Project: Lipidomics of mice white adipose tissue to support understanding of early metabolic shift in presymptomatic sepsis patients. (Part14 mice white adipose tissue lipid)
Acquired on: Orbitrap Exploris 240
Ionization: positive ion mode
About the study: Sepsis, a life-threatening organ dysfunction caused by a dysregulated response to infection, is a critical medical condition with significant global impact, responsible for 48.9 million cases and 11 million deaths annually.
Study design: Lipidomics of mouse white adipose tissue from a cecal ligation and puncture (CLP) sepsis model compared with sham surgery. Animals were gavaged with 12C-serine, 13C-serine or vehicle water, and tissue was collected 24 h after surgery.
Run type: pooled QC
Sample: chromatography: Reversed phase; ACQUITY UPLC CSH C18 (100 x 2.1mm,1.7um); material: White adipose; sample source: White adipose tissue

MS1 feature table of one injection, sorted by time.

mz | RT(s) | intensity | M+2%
820.283 | 346 | 9.6e5 | -
850.177 | 346 | 5.9e5 | -
714.214 | 347 | 7.9e6 | 50
833.297 | 347 | 2.1e6 | -
687.120 | 347 | 2.0e6 | -
822.147 | 347 | 2.0e6 | 57
878.252 | 347 | 1.7e6 | -
728.231 | 347 | 1.7e6 | -
879.252 | 347 | 1.6e6 | 34
688.120 | 347 | 1.5e6 | -
819.283 | 347 | 9.9e5 | -
742.537 | 347 | 8.8e5 | -
559.397 | 347 | 8.4e5 | -
707.112 | 347 | 8.1e5 | 61
610.504 | 347 | 7.7e5 | -
582.473 | 347 | 6.7e5 | -
986.216 | 347 | 6.6e5 | -
780.554 | 348 | 8.2e6 | 13
864.231 | 348 | 6.6e6 | 67
801.162 | 348 | 4.1e6 | 61
669.155 | 348 | 2.5e6 | 61
857.129 | 348 | 1.9e6 | 57
842.153 | 348 | 9.2e5 | 51
987.216 | 348 | 8.2e5 | 64
841.153 | 348 | 8.1e5 | -
225.043 | 348 | 7.2e5 | -
762.543 | 348 | 4.0e6 | 11
910.219 | 350 | 1.8e6 | -
700.197 | 350 | 6.7e5 | -
701.197 | 350 | 6.3e5 | -
911.219 | 351 | 1.7e6 | -
917.150 | 352 | 2.2e6 | -
939.211 | 352 | 1.3e6 | -
938.211 | 352 | 1.1e6 | -
708.555 | 352 | 6.5e5 | -
954.244 | 352 | 6.5e6 | 76
933.127 | 352 | 3.4e6 | 78
788.269 | 352 | 3.3e6 | 58
877.160 | 352 | 2.5e6 | -
919.148 | 352 | 2.4e6 | 26
878.161 | 352 | 2.3e6 | 43
918.147 | 352 | 2.1e6 | -
429.089 | 353 | 7.8e5 | -
682.482 | 354 | 8.6e5 | -
445.120 | 354 | 6.2e6 | 25
355.070 | 354 | 3.5e6 | 16
627.284 | 354 | 1.6e6 | -
627.148 | 354 | 1.5e6 | -
689.561 | 354 | 1.4e6 | 17
519.139 | 354 | 1.4e6 | 31
647.144 | 355 | 2.3e6 | 44
668.263 | 355 | 2.0e6 | -
627.162 | 355 | 1.3e6 | -
628.145 | 355 | 1.1e6 | -
640.232 | 355 | 1.0e6 | -
797.163 | 355 | 6.4e5 | -
836.237 | 355 | 5.7e5 | -
832.294 | 356 | 2.0e6 | 67
806.266 | 356 | 1.3e6 | -
627.269 | 356 | 1.1e6 | -
517.902 | 356 | 7.1e5 | -
652.552 | 356 | 5.8e5 | -
743.194 | 357 | 9.4e5 | -
519.438 | 358 | 4.0e6 | 8
570.546 | 358 | 1.5e6 | -
542.515 | 358 | 1.4e6 | -
479.446 | 358 | 3.6e6 | 7
792.553 | 358 | 9.9e5 | -
514.483 | 358 | 6.2e5 | -
928.250 | 359 | 1.4e6 | -
662.513 | 359 | 1.0e6 | -
818.242 | 359 | 3.3e6 | 60
670.508 | 359 | 9.1e5 | -
783.110 | 360 | 3.1e6 | 66
804.226 | 361 | 3.4e6 | 59
745.154 | 361 | 3.3e6 | 59
767.135 | 361 | 1.6e6 | 55
698.274 | 361 | 1.9e6 | 42
673.241 | 361 | 1.9e6 | 12
1003.267 | 361 | 6.2e5 | 23
577.126 | 362 | 2.1e6 | 37
972.164 | 363 | 3.1e6 | 92
1000.269 | 363 | 1.0e6 | 84
1000.195 | 363 | 9.1e5 | 98
1028.226 | 364 | 1.6e6 | 92
646.505 | 365 | 8.3e5 | -
702.570 | 365 | 6.9e5 | -
744.260 | 365 | 2.9e6 | -
723.143 | 365 | 2.4e6 | 46
730.245 | 365 | 1.5e6 | 53
689.182 | 366 | 2.4e6 | -
764.556 | 366 | 1.4e6 | -
579.104 | 366 | 9.4e5 | -
782.565 | 367 | 1.5e6 | -
563.074 | 367 | 1.1e6 | -
883.279 | 369 | 7.2e6 | -
225.043 | 369 | 6.3e6 | -
864.266 | 369 | 4.7e6 | -
911.312 | 369 | 4.2e6 | -
227.022 | 369 | 4.2e6 | -
901.262 | 369 | 2.3e6 | -
730.538 | 370 | 6.4e6 | -
212.566 | 370 | 5.9e6 | -
223.064 | 370 | 4.3e6 | -
853.387 | 370 | 3.8e6 | -
430.090 | 370 | 3.7e6 | -
213.315 | 370 | 3.1e6 | -
902.264 | 370 | 3.0e6 | -
415.037 | 370 | 2.8e6 | -
212.809 | 370 | 2.7e6 | -
301.058 | 370 | 2.3e6 | -
835.230 | 371 | 3.9e6 | -
281.051 | 371 | 3.2e6 | -
629.195 | 371 | 2.4e6 | -
213.309 | 371 | 1.7e6 | -
877.262 | 371 | 6.9e6 | -
297.082 | 371 | 3.1e6 | -
463.130 | 371 | 3.1e6 | -
227.450 | 371 | 2.8e6 | -
341.018 | 371 | 2.6e6 | -
837.231 | 371 | 2.3e6 | -
429.089 | 372 | 7.3e6 | -
852.110 | 372 | 6.1e6 | -
308.026 | 372 | 5.8e6 | -
503.108 | 372 | 4.3e6 | -
212.816 | 372 | 3.9e6 | -
389.112 | 372 | 3.5e6 | -
213.065 | 372 | 3.3e6 | -
212.559 | 372 | 3.1e6 | -
688.527 | 372 | 1.9e6 | -
361.025 | 373 | 2.3e6 | -
283.030 | 373 | 1.6e6 | -
866.266 | 373 | 3.0e6 | -
628.193 | 373 | 2.9e6 | -
742.538 | 374 | 3.9e6 | -
865.268 | 376 | 2.7e6 | -
554.176 | 376 | 2.4e6 | -
738.543 | 376 | 5.9e6 | -
519.139 | 377 | 5.5e6 | -
925.274 | 377 | 8.5e5 | -
720.497 | 378 | 6.5e6 | 16
718.538 | 378 | 3.7e6 | -
609.189 | 378 | 3.1e6 | -
568.457 | 378 | 1.9e6 | -
654.247 | 378 | 1.9e6 | -
521.137 | 378 | 1.7e6 | -
582.473 | 378 | 1.7e6 | -
656.247 | 378 | 6.6e5 | -
610.190 | 378 | 2.4e6 | -
537.149 | 378 | 5.8e5 | -
770.141 | 379 | 7.8e5 | -
733.244 | 380 | 5.7e6 | -
579.106 | 380 | 5.5e6 | 38
707.169 | 380 | 3.2e6 | -
565.073 | 380 | 2.1e6 | -
475.004 | 380 | 2.0e6 | -
726.141 | 380 | 1.9e6 | -
656.195 | 380 | 1.4e6 | -
476.003 | 380 | 1.0e6 | -
667.178 | 380 | 8.4e5 | -
769.280 | 380 | 8.4e5 | -
710.168 | 380 | 7.1e5 | -
563.074 | 380 | 5.0e6 | -
564.075 | 380 | 3.0e6 | -
758.276 | 380 | 2.4e6 | 57
727.235 | 380 | 1.4e6 | -
927.255 | 380 | 7.6e5 | -
637.184 | 380 | 6.7e5 | -
728.231 | 381 | 4.3e6 | -
729.230 | 381 | 3.2e6 | -
655.195 | 381 | 1.5e6 | -
790.574 | 381 | 1.2e6 | -
716.230 | 381 | 9.7e5 | -
477.001 | 381 | 7.2e5 | -
924.271 | 381 | 6.7e5 | -
723.143 | 382 | 6.1e6 | 52
734.241 | 382 | 2.1e6 | -
709.168 | 382 | 1.6e6 | -
762.179 | 382 | 1.1e6 | -
769.141 | 382 | 1.1e6 | -
748.258 | 382 | 9.9e5 | -
801.161 | 382 | 3.0e6 | 83
940.229 | 382 | 3.0e6 | 80
857.130 | 382 | 1.1e6 | -
727.141 | 382 | 8.9e5 | -
860.127 | 382 | 6.1e5 | -
746.150 | 382 | 5.8e5 | -
864.228 | 383 | 5.5e6 | 70
968.260 | 383 | 4.1e6 | 87
729.122 | 383 | 2.8e6 | 50
954.241 | 383 | 1.2e6 | 71
1044.278 | 383 | 8.1e5 | -
878.163 | 383 | 7.7e5 | -
628.193 | 384 | 2.5e6 | 48
842.153 | 384 | 1.2e6 | -
926.259 | 384 | 9.0e5 | -
678.567 | 384 | 7.8e5 | -
879.161 | 384 | 7.8e5 | -
791.578 | 384 | 7.3e5 | -
928.250 | 384 | 6.7e5 | -
